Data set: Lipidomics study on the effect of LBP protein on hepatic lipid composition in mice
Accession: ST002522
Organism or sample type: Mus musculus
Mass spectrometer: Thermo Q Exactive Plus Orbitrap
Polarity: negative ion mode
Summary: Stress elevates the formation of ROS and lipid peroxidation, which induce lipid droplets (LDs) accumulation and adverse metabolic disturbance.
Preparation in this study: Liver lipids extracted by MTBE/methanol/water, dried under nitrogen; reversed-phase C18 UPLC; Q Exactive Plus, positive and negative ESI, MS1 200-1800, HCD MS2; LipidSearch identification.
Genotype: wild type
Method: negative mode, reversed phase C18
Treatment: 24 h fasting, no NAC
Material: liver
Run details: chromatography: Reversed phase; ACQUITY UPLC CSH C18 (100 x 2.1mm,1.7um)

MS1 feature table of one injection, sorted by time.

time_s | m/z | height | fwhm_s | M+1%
111 | 658.334 | 3.7e5 | 11 | -
111 | 372.254 | 3.2e5 | 8 | -
111 | 347.259 | 2.3e5 | 8 | -
112 | 473.282 | 8.0e5 | 8 | 41
112 | 428.282 | 5.8e5 | 25 | -
112 | 514.284 | 3.1e5 | 11 | -
112 | 318.215 | 2.6e5 | 12 | -
112 | 289.068 | 2.2e5 | 8 | -
112 | 382.242 | 1.5e5 | 5 | -
114 | 464.279 | 1.7e6 | 11 | -
114 | 616.363 | 1.4e6 | 12 | 39
114 | 384.255 | 1.4e6 | 11 | 29
114 | 392.292 | 9.0e5 | 11 | -
114 | 431.265 | 8.2e5 | 13 | -
114 | 423.252 | 7.6e5 | 11 | -
114 | 348.254 | 6.0e5 | 12 | -
114 | 416.280 | 5.8e5 | 8 | -
114 | 323.095 | 2.4e5 | 9 | -
114 | 555.347 | 1.9e5 | 7 | -
114 | 376.134 | 1.5e5 | 7 | -
115 | 369.312 | 1.6e6 | 13 | 20
115 | 971.612 | 8.6e5 | 13 | 62
115 | 539.250 | 6.8e5 | 8 | -
115 | 310.239 | 4.4e5 | 16 | -
115 | 1022.629 | 1.8e5 | 9 | -
116 | 269.212 | 1.2e6 | 12 | -
116 | 1059.665 | 1.2e6 | 9 | 53
116 | 383.328 | 6.7e5 | 12 | -
116 | 624.294 | 4.9e5 | 8 | -
116 | 309.207 | 1.8e5 | 9 | -
117 | 418.308 | 7.6e5 | 11 | -
117 | 402.268 | 7.5e5 | 8 | -
117 | 1103.651 | 5.6e5 | 6 | 57
117 | 404.280 | 5.6e5 | 10 | -
117 | 460.283 | 5.4e5 | 17 | -
117 | 937.630 | 4.5e5 | 9 | -
117 | 465.282 | 3.5e5 | 11 | -
117 | 354.265 | 3.0e5 | 11 | -
119 | 614.333 | 5.8e5 | 9 | -
119 | 670.290 | 5.2e5 | 6 | -
